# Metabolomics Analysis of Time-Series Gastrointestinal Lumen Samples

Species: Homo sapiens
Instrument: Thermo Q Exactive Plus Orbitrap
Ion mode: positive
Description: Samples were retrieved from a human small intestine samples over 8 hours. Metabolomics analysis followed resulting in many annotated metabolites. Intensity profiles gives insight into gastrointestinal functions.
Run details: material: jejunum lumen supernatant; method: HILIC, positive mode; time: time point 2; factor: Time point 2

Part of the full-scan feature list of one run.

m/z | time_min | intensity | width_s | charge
158.030 | 13.96 | 1.4e5 | 4 | -
72.081 | 13.97 | 8.0e5 | 4 | -
196.180 | 13.97 | 1.3e5 | 13 | -
84.081 | 13.97 | 7.4e5 | 2 | -
214.958 | 13.97 | 1.4e5 | 2 | -
213.228 | 13.97 | 1.4e5 | 1 | -
113.108 | 13.98 | 8.4e5 | 1 | -
102.128 | 13.98 | 6.0e5 | 2 | -
119.069 | 13.98 | 3.0e5 | 19 | -
214.116 | 13.98 | 1.3e5 | 10 | -
113.108 | 13.99 | 8.3e5 | 2 | -
118.087 | 13.99 | 6.1e5 | 2 | -
198.177 | 14.00 | 1.9e5 | 2 | -
84.081 | 14.01 | 7.1e5 | 2 | -
88.112 | 14.01 | 3.2e5 | 2 | -
214.068 | 14.01 | 1.4e5 | 5 | -
101.079 | 14.01 | 5.1e5 | 4 | -
214.147 | 14.02 | 6.4e5 | 5 | -
80.948 | 14.02 | 4.8e5 | 4 | -
75.100 | 14.02 | 4.0e5 | 2 | -
113.108 | 14.03 | 7.7e5 | 1 | -
139.123 | 14.03 | 4.6e5 | 3 | -
114.092 | 14.03 | 4.2e5 | 11 | -
84.081 | 14.03 | 9.4e5 | 2 | -
72.081 | 14.03 | 6.7e5 | 4 | -
102.128 | 14.03 | 6.0e5 | 2 | -
135.102 | 14.04 | 5.3e5 | 27 | -
158.030 | 14.04 | 1.4e5 | 2 | -
214.031 | 14.04 | 5.8e5 | 2 | -
142.004 | 14.04 | 2.0e5 | 43 | -
214.100 | 14.05 | 1.5e6 | 4 | -
80.948 | 14.05 | 4.6e5 | 4 | -
88.112 | 14.05 | 3.1e5 | 2 | -
383.401 | 14.05 | 1.8e5 | 3 | 1
111.092 | 14.06 | 7.6e5 | 6 | -
82.945 | 14.06 | 2.0e5 | 48 | -
77.039 | 14.07 | 2.0e6 | 5 | 1
214.033 | 14.07 | 6.7e5 | 2 | 1
214.065 | 14.07 | 2.0e5 | 4 | -
113.108 | 14.07 | 7.6e5 | 3 | -
214.068 | 14.07 | 1.6e5 | 6 | -
88.112 | 14.08 | 3.3e5 | 5 | -
102.128 | 14.08 | 6.0e5 | 2 | -
214.081 | 14.09 | 9.3e5 | 11 | -
101.079 | 14.09 | 5.2e5 | 4 | -
214.036 | 14.09 | 4.4e5 | 3 | -
77.039 | 14.09 | 1.9e6 | 12 | -
139.123 | 14.09 | 4.3e5 | 31 | -
215.106 | 14.10 | 1.3e5 | 5 | -
214.150 | 14.11 | 5.1e5 | 3 | -
95.049 | 14.11 | 4.5e5 | 10 | -
79.021 | 14.12 | 3.2e5 | 3 | -
84.081 | 14.12 | 1.1e6 | 6 | -
113.108 | 14.13 | 7.0e5 | 1 | -
102.128 | 14.13 | 5.6e5 | 3 | -
84.081 | 14.15 | 1.2e6 | 2 | -
72.081 | 14.16 | 5.7e5 | 5 | -
75.100 | 14.16 | 4.0e5 | 2 | -
102.128 | 14.17 | 5.8e5 | 4 | -
214.035 | 14.17 | 5.0e5 | 3 | -
111.092 | 14.18 | 6.1e5 | 2 | -
231.122 | 14.18 | 1.9e5 | 4 | -
101.079 | 14.18 | 6.0e5 | 5 | -
196.174 | 14.18 | 2.9e5 | 4 | -
198.190 | 14.18 | 2.1e5 | 4 | -
80.948 | 14.19 | 4.2e5 | 1 | -
84.081 | 14.20 | 1.3e6 | 2 | 1
111.092 | 14.21 | 6.2e5 | 2 | -
215.105 | 14.21 | 1.3e5 | 2 | -
214.150 | 14.22 | 6.1e5 | 3 | -
118.087 | 14.23 | 4.7e5 | 9 | -
80.948 | 14.23 | 4.1e5 | 2 | -
78.042 | 14.23 | 1.7e5 | 1 | -
214.146 | 14.23 | 4.8e5 | 1 | -
102.128 | 14.23 | 5.0e5 | 2 | -
214.149 | 14.26 | 6.3e5 | 3 | -
111.092 | 14.26 | 6.2e5 | 2 | -
72.081 | 14.26 | 4.5e5 | 3 | -
114.092 | 14.26 | 4.1e5 | 4 | -
95.049 | 14.26 | 4.0e5 | 2 | -
214.035 | 14.26 | 5.0e5 | 2 | -
111.092 | 14.27 | 5.9e5 | 3 | -
92.037 | 14.27 | 4.1e5 | 17 | -
214.032 | 14.28 | 6.8e5 | 10 | -
102.128 | 14.28 | 6.2e5 | 7 | -
196.174 | 14.28 | 2.9e5 | 2 | -
198.190 | 14.28 | 1.9e5 | 3 | -
84.081 | 14.29 | 1.7e6 | 8 | -
60.045 | 14.29 | 1.5e6 | 15 | -
122.097 | 14.29 | 1.5e6 | 33 | -
83.061 | 14.29 | 1.0e6 | 7 | -
79.021 | 14.30 | 3.5e5 | 13 | -
214.146 | 14.30 | 5.8e5 | 1 | -
135.102 | 14.31 | 5.2e5 | 7 | 1
198.177 | 14.31 | 1.9e5 | 5 | -
214.068 | 14.31 | 1.8e5 | 15 | -
83.061 | 14.35 | 9.0e5 | 2 | -
111.092 | 14.35 | 5.7e5 | 5 | -
118.087 | 14.35 | 3.2e5 | 3 | -
61.040 | 14.35 | 2.9e5 | 40 | -
214.148 | 14.37 | 6.7e5 | 6 | 1
102.128 | 14.37 | 5.0e5 | 1 | -
214.113 | 14.37 | 1.9e5 | 12 | -
95.049 | 14.38 | 4.7e5 | 6 | -
151.097 | 14.38 | 2.7e5 | 55 | -
214.035 | 14.38 | 7.1e5 | 2 | -
214.064 | 14.38 | 1.6e5 | 7 | -
215.106 | 14.39 | 1.3e5 | 3 | -
135.102 | 14.39 | 5.3e5 | 5 | 1
83.061 | 14.39 | 9.5e5 | 3 | 1
214.953 | 14.39 | 1.4e5 | 1 | -
77.039 | 14.40 | 2.0e6 | 7 | 1
111.092 | 14.40 | 5.4e5 | 2 | -
214.030 | 14.40 | 5.8e5 | 1 | -
89.079 | 14.40 | 1.8e5 | 81 | -
114.092 | 14.41 | 4.0e5 | 10 | -
142.004 | 14.41 | 2.2e5 | 10 | -
75.100 | 14.42 | 4.4e5 | 5 | -
83.061 | 14.43 | 8.8e5 | 1 | -
119.069 | 14.43 | 2.8e5 | 2 | -
102.128 | 14.43 | 5.0e5 | 5 | -
214.151 | 14.44 | 3.0e5 | 4 | -
198.177 | 14.44 | 2.1e5 | 2 | -
83.061 | 14.45 | 8.3e5 | 1 | -
135.102 | 14.45 | 5.0e5 | 3 | -
197.168 | 14.45 | 1.6e5 | 1 | -
72.081 | 14.45 | 4.1e5 | 22 | -
95.049 | 14.45 | 3.7e5 | 4 | -
111.092 | 14.45 | 5.2e5 | 4 | -
77.039 | 14.46 | 1.9e6 | 2 | 1
60.045 | 14.46 | 1.2e6 | 9 | -
114.092 | 14.46 | 3.8e5 | 3 | -
84.081 | 14.46 | 1.0e6 | 4 | -
83.061 | 14.48 | 7.4e5 | 2 | -
214.031 | 14.48 | 5.9e5 | 3 | -
198.177 | 14.48 | 2.0e5 | 2 | -
214.146 | 14.50 | 6.2e5 | 5 | -
142.004 | 14.50 | 1.9e5 | 4 | -
127.100 | 14.50 | 1.8e5 | 17 | -
83.061 | 14.51 | 6.9e5 | 3 | -
111.092 | 14.51 | 4.9e5 | 2 | -
102.128 | 14.52 | 5.0e5 | 5 | -
214.033 | 14.52 | 5.7e5 | 3 | -
142.004 | 14.52 | 1.9e5 | 4 | -
135.102 | 14.53 | 6.1e5 | 6 | -
111.092 | 14.55 | 5.2e5 | 4 | -
83.061 | 14.56 | 6.7e5 | 2 | -
214.036 | 14.56 | 4.8e5 | 2 | -
214.064 | 14.56 | 1.5e5 | 3 | -
114.092 | 14.58 | 4.1e5 | 5 | -
102.128 | 14.59 | 4.6e5 | 2 | 1
198.177 | 14.59 | 2.4e5 | 5 | -
214.030 | 14.60 | 5.1e5 | 8 | -
101.079 | 14.61 | 5.9e5 | 7 | -
214.150 | 14.61 | 4.2e5 | 2 | -
142.004 | 14.61 | 1.7e5 | 5 | -
75.100 | 14.61 | 4.0e5 | 1 | -
214.036 | 14.61 | 3.6e5 | 2 | -
119.069 | 14.61 | 3.2e5 | 14 | -
60.045 | 14.61 | 8.8e5 | 2 | -
214.144 | 14.62 | 4.0e5 | 4 | -
114.092 | 14.63 | 4.2e5 | 7 | -
198.177 | 14.63 | 1.9e5 | 2 | -
60.045 | 14.66 | 7.9e5 | 2 | -
122.097 | 14.66 | 1.5e6 | 2 | -
95.049 | 14.66 | 4.1e5 | 12 | -
198.177 | 14.66 | 2.1e5 | 2 | -
78.042 | 14.68 | 1.5e5 | 1 | -
75.100 | 14.68 | 3.9e5 | 1 | -
135.102 | 14.70 | 7.9e5 | 7 | -
214.150 | 14.70 | 5.8e5 | 5 | 1
60.045 | 14.72 | 8.6e5 | 13 | 1
111.092 | 14.73 | 4.4e5 | 4 | -
80.948 | 14.73 | 2.2e5 | 17 | -
142.004 | 14.73 | 1.7e5 | 4 | -
61.040 | 14.73 | 2.6e5 | 9 | -
102.128 | 14.73 | 4.2e5 | 2 | -
114.092 | 14.74 | 4.2e5 | 1 | -
77.039 | 14.75 | 1.8e6 | 24 | 1
83.061 | 14.75 | 5.7e5 | 1 | -
102.128 | 14.75 | 4.1e5 | 5 | 1
135.102 | 14.77 | 6.8e5 | 5 | 1
214.146 | 14.78 | 6.2e5 | 6 | -
127.100 | 14.79 | 2.2e5 | 24 | -
101.079 | 14.80 | 5.2e5 | 1 | -
101.079 | 14.81 | 6.2e5 | 2 | -
214.150 | 14.81 | 4.8e5 | 2 | -
111.092 | 14.82 | 4.1e5 | 3 | -
198.190 | 14.82 | 2.1e5 | 3 | -
158.030 | 14.82 | 1.4e5 | 15 | -
72.081 | 14.83 | 2.4e5 | 4 | -
111.092 | 14.84 | 3.8e5 | 2 | -
198.177 | 14.84 | 2.2e5 | 9 | -
214.116 | 14.84 | 1.3e5 | 2 | -
214.031 | 14.85 | 5.2e5 | 3 | -
114.092 | 14.86 | 4.4e5 | 3 | -
144.983 | 14.86 | 4.8e5 | 13 | -
61.040 | 14.87 | 2.6e5 | 8 | -
114.092 | 14.89 | 4.2e5 | 5 | -
77.039 | 14.90 | 1.4e6 | 2 | -
198.190 | 14.90 | 2.3e5 | 1 | -
77.039 | 14.92 | 1.6e6 | 4 | -
60.045 | 14.92 | 8.1e5 | 5 | -
142.004 | 14.93 | 1.7e5 | 5 | -
101.079 | 14.94 | 6.1e5 | 3 | -
